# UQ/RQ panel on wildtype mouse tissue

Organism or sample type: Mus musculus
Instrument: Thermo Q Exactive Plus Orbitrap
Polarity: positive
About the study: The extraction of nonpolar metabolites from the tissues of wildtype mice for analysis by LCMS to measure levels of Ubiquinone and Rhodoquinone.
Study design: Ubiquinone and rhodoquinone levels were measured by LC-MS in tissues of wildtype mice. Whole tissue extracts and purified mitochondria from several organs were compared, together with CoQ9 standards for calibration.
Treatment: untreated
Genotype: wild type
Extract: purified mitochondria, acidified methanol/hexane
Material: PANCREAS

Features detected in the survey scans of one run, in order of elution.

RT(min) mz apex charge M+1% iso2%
4.25 681.485 7.6e4 - - -
4.25 751.572 7.5e4 2 89 -
4.25 794.087 7.5e4 1 29 -
4.25 648.982 7.2e4 1 23 -
4.25 851.626 5.8e4 1 83 -
4.25 742.567 5.7e4 1 58 -
4.25 816.638 5.7e4 - - -
4.25 860.669 4.8e4 1 54 -
4.25 657.518 4.8e4 - - -
4.25 925.672 4.5e4 - - -
4.25 845.624 4.1e4 - - -
4.25 756.570 3.9e4 - - -
4.25 779.588 3.5e4 - - -
4.25 881.296 3.4e4 - - -
4.25 928.695 3.4e4 - - -
4.25 956.733 3.4e4 - - -
4.25 924.650 3.3e4 - - -
4.25 866.640 3.3e4 - - -
4.25 868.146 3.2e4 - - -
4.25 946.706 3.2e4 - - -
4.25 699.542 3.0e4 - - -
4.25 908.685 2.9e4 - - -
4.25 841.639 2.9e4 - - -
4.25 803.602 2.8e4 - - -
4.25 683.519 2.6e4 - - -
4.25 897.689 2.5e4 - - -
4.25 931.692 2.1e4 - - -
4.25 805.608 2.1e4 - - -
4.25 970.717 2.1e4 - - -
4.26 674.518 6.8e4 - - -
4.26 823.104 5.4e4 - - -
4.26 879.286 3.7e4 1 64 -
4.26 859.640 3.5e4 - - -
4.26 850.653 2.2e4 - - -
4.27 880.638 6.9e4 - - -
4.27 623.383 6.3e4 - - -
4.27 684.553 4.7e4 - - -
4.27 815.620 3.5e4 - - -
4.27 879.611 2.6e4 - - -
4.27 655.378 2.4e4 - - -
4.28 633.992 3.7e4 - - -
4.28 770.598 3.6e4 - - -
4.28 844.621 3.6e4 - - -
4.28 845.635 3.0e4 - - -
4.28 938.692 2.9e4 - - -
4.28 882.667 2.6e4 - - -
4.28 847.642 2.6e4 - - -
4.29 852.125 4.5e4 - - -
4.29 624.557 3.7e4 - - -
4.29 815.636 3.6e4 - - -
4.29 840.674 3.6e4 - - -
4.29 675.518 3.2e4 - - -
4.29 990.675 3.0e4 - - -
4.29 813.638 2.4e4 - - -
4.29 926.715 2.4e4 - - -
4.29 747.551 2.4e4 - - -
4.29 862.652 2.3e4 - - -
4.29 859.119 2.1e4 - - -
4.29 824.110 2.1e4 - - -
4.30 776.583 5.2e4 - - -
4.30 652.555 4.7e4 1 48 -
4.30 750.565 4.0e4 2 59 -
4.30 792.550 3.9e4 - - -
4.30 902.668 3.5e4 1 84 -
4.30 727.548 2.9e4 - - -
4.30 842.666 2.8e4 - - -
4.30 697.521 2.6e4 - - -
4.30 952.707 2.6e4 1 84 -
4.30 696.602 2.2e4 - - -
4.31 836.574 4.9e4 - - -
4.31 729.566 4.0e4 - - -
4.31 687.391 3.8e4 - - -
4.31 774.434 3.8e4 - - -
4.31 813.619 3.3e4 - - -
4.31 796.663 3.2e4 - - -
4.31 939.697 3.1e4 - - -
4.31 881.136 3.1e4 2 141 -
4.31 879.599 2.9e4 - - -
4.31 954.724 2.7e4 - - -
4.31 797.645 2.2e4 - - -
4.31 892.676 2.1e4 - - -
4.32 779.610 4.7e4 - - -
4.32 896.693 4.6e4 - - -
4.32 608.556 4.5e4 - - -
4.32 771.593 4.4e4 - - -
4.32 645.506 4.3e4 - - -
4.32 705.493 3.5e4 - - -
4.32 770.610 3.4e4 - - -
4.32 680.581 2.8e4 - - -
4.32 947.698 2.4e4 - - -
4.32 878.653 2.4e4 - - -
4.32 669.519 2.3e4 - - -
4.33 752.496 7.4e4 - - -
4.33 909.681 4.5e4 1 72 -
4.33 820.609 3.9e4 - - -
4.33 935.618 3.9e4 - - -
4.33 618.480 3.8e4 - - -
4.33 859.651 3.6e4 - - -
4.33 745.592 3.1e4 - - -
4.33 685.532 3.1e4 - - -
4.33 875.646 2.7e4 - - -
4.33 826.673 2.5e4 - - -
4.33 856.686 2.3e4 - - -
4.33 989.707 2.3e4 - - -
4.33 916.681 2.3e4 - - -
4.34 655.503 7.9e4 - - -
4.34 677.478 7.7e4 - - -
4.34 663.013 5.9e4 - - -
4.34 630.392 5.0e4 - - -
4.34 694.599 4.6e4 - - -
4.34 829.615 4.4e4 - - -
4.34 773.593 4.3e4 - - -
4.34 650.556 3.9e4 - - -
4.34 828.632 3.3e4 - - -
4.34 887.658 3.2e4 - - -
4.34 872.639 3.1e4 - - -
4.34 817.608 3.1e4 - - -
4.34 946.724 2.6e4 - - -
4.34 941.717 2.5e4 - - -
4.34 975.713 2.2e4 - - -
4.35 651.467 6.7e4 - - -
4.35 666.600 4.9e4 1 51 -
4.35 873.644 4.7e4 - - -
4.35 670.527 3.8e4 - - -
4.35 831.631 3.4e4 - - -
4.35 602.442 3.1e4 - - -
4.35 750.595 3.0e4 - - -
4.35 809.106 2.5e4 - - -
4.35 649.543 2.4e4 - - -
4.36 761.580 5.6e4 - - -
4.36 799.610 4.2e4 - - -
4.36 611.358 3.9e4 - - -
4.36 791.537 3.8e4 - - -
4.36 718.550 3.0e4 - - -
4.36 912.721 2.8e4 - - -
4.36 738.504 2.8e4 - - -
4.36 669.420 2.8e4 - - -
4.36 669.531 2.3e4 - - -
4.36 787.091 2.1e4 - - -
4.36 933.703 2.1e4 - - -
4.37 634.448 6.8e4 - - -
4.37 779.093 5.3e4 - - -
4.37 615.621 5.3e4 - - -
4.37 625.395 5.2e4 - - -
4.37 790.615 4.7e4 - - -
4.37 746.571 4.1e4 - - -
4.37 755.562 4.0e4 - - -
4.37 632.639 3.6e4 - - -
4.37 821.615 3.5e4 - - -
4.37 793.557 3.1e4 - - -
4.37 897.716 3.1e4 - - -
4.37 731.408 3.0e4 - - -
4.37 818.476 2.6e4 - - -
4.37 637.561 2.1e4 - - -
4.38 643.525 6.3e4 - - -
4.38 742.576 6.1e4 2 47 -
4.38 764.592 5.4e4 - - -
4.39 757.469 5.6e4 - - -
4.39 804.623 5.6e4 - - -
4.39 734.557 5.1e4 - - -
4.39 837.125 4.3e4 - - -
4.39 689.518 3.8e4 - - -
4.39 792.569 3.4e4 - - -
4.39 699.567 3.2e4 - - -
4.39 876.646 3.1e4 - - -
4.39 840.566 2.7e4 - - -
4.39 862.646 2.4e4 - - -
4.39 850.604 2.4e4 - - -
4.39 830.117 2.2e4 - - -
4.39 863.618 2.1e4 - - -
4.40 658.516 5.7e4 - - -
4.40 902.685 3.7e4 - - -
4.40 888.666 3.3e4 - - -
4.40 868.705 3.0e4 - - -
4.40 951.667 2.6e4 - - -
4.40 776.462 2.2e4 - - -
4.40 611.606 2.1e4 - - -
4.41 866.663 4.2e4 - - -
4.41 887.671 3.5e4 - - -
4.41 859.668 3.0e4 - - -
4.41 679.588 2.7e4 - - -
4.41 892.683 2.6e4 - - -
4.41 833.601 2.4e4 - - -
4.42 638.569 7.3e4 1 37 -
4.42 893.682 7.0e4 2 81 -
4.42 632.410 6.9e4 - - -
4.42 631.416 6.8e4 - - -
4.42 641.453 4.3e4 - - -
4.42 936.750 3.5e4 - - -
4.42 895.728 3.3e4 - - -
4.42 753.497 3.2e4 - - -
4.42 867.683 3.1e4 - - -
4.42 682.599 3.0e4 - - -
4.42 845.640 3.0e4 - - -
4.42 622.554 3.0e4 - - -
4.42 796.681 3.0e4 - - -
4.42 907.644 2.9e4 - - -
4.42 688.385 2.8e4 - - -
4.42 884.710 2.7e4 - - -
4.42 690.376 2.7e4 - - -
4.42 620.530 2.7e4 - - -
4.42 691.373 2.5e4 - - -
4.42 929.689 2.2e4 - - -
4.43 627.422 6.4e4 - - -
4.43 922.701 5.5e4 2 64 -
4.43 652.562 5.2e4 - - -
4.43 846.632 3.7e4 - - -
4.43 699.044 2.5e4 - - -
4.43 932.688 2.4e4 - - -
4.43 636.455 2.1e4 - - -
4.44 738.482 5.3e4 - - -
4.44 733.555 5.0e4 2 44 -
4.44 838.689 3.8e4 - - -
4.44 964.726 3.4e4 1 66 -
4.44 847.624 2.8e4 - - -
4.44 978.770 2.7e4 - - -
4.44 931.696 2.6e4 - - -
4.44 911.698 2.6e4 - - -
4.44 883.713 2.4e4 - - -
4.44 767.669 2.4e4 - - -
4.44 706.497 2.2e4 - - -
4.44 712.049 2.2e4 - - -
4.44 853.695 2.1e4 - - -
4.45 754.509 7.7e4 - - -
4.45 763.595 6.4e4 - - -
4.45 719.385 4.8e4 - - -
4.45 719.528 4.4e4 - - -
4.45 728.461 4.0e4 - - -
4.45 676.527 3.9e4 2 70 -
4.46 616.571 7.2e4 - - -
4.46 752.503 6.0e4 - - -
4.46 735.538 4.9e4 - - -
4.46 739.499 4.7e4 - - -
4.46 655.017 2.1e4 - - -
4.47 724.471 7.1e4 - - -
4.47 669.418 4.8e4 - - -
4.48 656.539 3.2e4 - - -
4.48 757.086 2.3e4 - - -
4.48 801.110 2.2e4 - - -
4.49 736.652 6.9e4 - - -
4.50 864.709 7.9e4 - - -
4.50 642.582 7.6e4 - - -
4.50 738.644 7.2e4 - - -
4.50 696.635 6.4e4 - - -
4.50 678.596 6.0e4 - - -
4.50 771.609 5.6e4 - - -
4.50 851.589 5.3e4 - - -
4.50 732.545 5.1e4 - - -
4.50 692.613 4.6e4 - - -
4.50 774.448 4.1e4 - - -
4.50 718.604 4.1e4 - - -
4.50 621.547 4.1e4 - - -
4.50 620.544 3.8e4 - - -
4.50 865.732 3.8e4 - - -
4.50 778.669 3.7e4 - - -
4.50 879.582 3.5e4 - - -
4.50 781.674 3.3e4 - - -
4.50 932.706 2.9e4 - - -
4.50 967.657 2.8e4 - - -
4.50 709.632 2.7e4 - - -
4.50 990.748 2.5e4 - - -
4.52 862.634 5.9e4 - - -
4.52 743.589 5.8e4 - - -
4.52 695.626 5.3e4 - - -
4.52 682.618 5.2e4 - - -
4.52 793.560 4.6e4 - - -
4.52 751.660 4.4e4 - - -
4.52 894.763 4.4e4 - - -
4.52 796.544 4.0e4 - - -
4.52 868.724 4.0e4 - - -
4.52 621.540 3.8e4 - - -
4.52 615.487 3.8e4 - - -
4.52 880.753 3.5e4 - - -
4.52 863.608 3.5e4 - - -
4.52 980.780 2.7e4 - - -
4.52 947.725 2.4e4 - - -
4.52 941.773 2.2e4 - - -
4.53 743.439 6.6e4 1 66 -
4.53 821.566 5.7e4 - - -
4.53 726.592 5.5e4 - - -
4.53 633.522 4.7e4 - - -
4.53 751.509 3.5e4 - - -
4.53 854.589 3.4e4 - - -
4.53 969.745 3.0e4 - - -
4.53 970.760 2.7e4 - - -
4.53 821.709 2.7e4 - - -
4.54 896.755 7.0e4 1 78 -
4.54 743.601 6.4e4 - - -
4.54 852.728 6.2e4 - - -
4.54 707.486 6.0e4 - - -
4.54 915.741 5.5e4 - - -
4.54 914.755 5.4e4 - - -
4.54 928.749 5.3e4 - - -
4.54 783.553 5.3e4 - - -
4.54 826.683 5.2e4 - - -
4.54 976.775 5.0e4 1 59 -
4.54 748.645 4.5e4 - - -
4.54 669.543 4.5e4 - - -
4.54 840.687 4.4e4 - - -
4.54 945.737 4.2e4 - - -
4.54 972.763 4.2e4 1 84 -
4.54 943.720 4.1e4 - - -
4.54 720.619 3.9e4 - - -
4.54 671.565 3.8e4 - - -
4.54 704.628 3.6e4 - - -
4.54 887.681 3.4e4 - - -
4.54 907.623 2.8e4 - - -
4.54 693.466 2.8e4 - - -
4.54 962.637 2.4e4 - - -
4.54 968.772 2.1e4 - - -
4.55 879.602 7.6e4 - - -
4.55 898.778 7.5e4 1 70 -
4.55 710.642 7.5e4 - - -
4.55 808.705 7.5e4 - - -
4.55 895.738 7.4e4 - - -
4.55 622.581 6.8e4 1 60 -
4.55 842.675 6.6e4 - - -
4.55 922.757 6.5e4 - - -
4.55 870.713 6.2e4 - - -
4.55 952.784 6.1e4 1 69 -
4.55 775.576 6.1e4 - - -
4.55 848.629 5.7e4 - - -
4.55 917.695 5.2e4 - - -
4.55 923.772 5.0e4 1 86 -
4.55 668.620 4.9e4 - - -
4.55 825.679 4.8e4 - - -
4.55 906.844 4.8e4 1 57 -
4.55 841.685 4.7e4 - - -
4.55 670.549 4.5e4 - - -
4.55 853.742 4.5e4 - - -
4.55 913.729 4.2e4 - - -
4.55 975.765 4.2e4 - - -
4.55 924.788 4.0e4 - - -
4.55 925.757 3.8e4 - - -
4.55 876.637 3.7e4 - - -
4.55 883.757 3.6e4 - - -
4.55 765.518 3.4e4 - - -
4.55 966.796 3.0e4 - - -
4.55 723.651 2.9e4 - - -
4.55 783.678 2.9e4 - - -
4.55 933.702 2.6e4 - - -
4.56 818.633 7.9e4 - - -
4.56 708.635 7.5e4 1 45 -
4.56 605.551 7.5e4 1 56 -
4.56 770.602 6.4e4 - - -
4.56 638.580 6.4e4 - - -
4.56 722.630 6.3e4 - - -
4.56 780.704 5.8e4 - - -
4.56 910.765 5.4e4 1 85 -
4.56 827.642 5.0e4 - - -
4.56 741.613 4.9e4 - - -
4.56 820.699 4.9e4 - - -
4.56 944.718 4.7e4 - - -
4.56 630.376 3.6e4 - - -
4.56 651.616 3.6e4 - - -
4.56 996.800 3.1e4 - - -
4.57 696.616 6.6e4 - - -
4.57 918.730 5.4e4 - - -
4.57 777.549 4.8e4 - - -
4.57 681.619 4.2e4 - - -
4.57 809.722 3.9e4 - - -
4.57 936.786 3.9e4 - - -
4.57 779.682 3.1e4 - - -
4.57 647.582 3.1e4 - - -
4.57 776.670 3.1e4 - - -
4.57 781.688 3.0e4 - - -
4.58 724.646 5.6e4 - - -
4.58 723.661 3.2e4 - - -
4.58 867.752 3.1e4 - - -
4.58 739.650 2.6e4 - - -
4.59 622.409 6.0e4 - - -
4.59 956.872 4.5e4 - - -
4.59 743.611 4.5e4 - - -
4.59 707.631 4.2e4 - - -
4.59 834.733 4.2e4 1 49 -
4.59 732.634 3.9e4 - - -
4.59 613.520 2.2e4 - - -
4.60 638.436 5.8e4 - - -
4.60 701.422 5.2e4 - - -
4.60 662.436 4.0e4 - - -
4.60 892.753 3.6e4 - - -
4.60 691.038 2.2e4 - - -
4.61 764.678 7.5e4 1 45 -
4.61 941.852 5.3e4 - - -
4.61 663.589 5.1e4 - - -
4.61 753.517 3.5e4 - - -
4.61 631.562 3.4e4 - - -
4.61 857.684 2.9e4 - - -
4.61 827.697 2.8e4 - - -
4.61 699.608 2.6e4 - - -
4.61 737.663 2.5e4 - - -
4.62 822.716 6.4e4 - - -
4.62 686.406 6.3e4 - - -
4.62 908.759 4.6e4 1 60 -
4.62 620.581 3.7e4 - - -
4.62 747.535 2.9e4 - - -
4.62 651.627 2.5e4 - - -
4.62 929.722 2.3e4 - - -
4.62 753.664 2.2e4 - - -
4.62 768.670 2.2e4 - - -
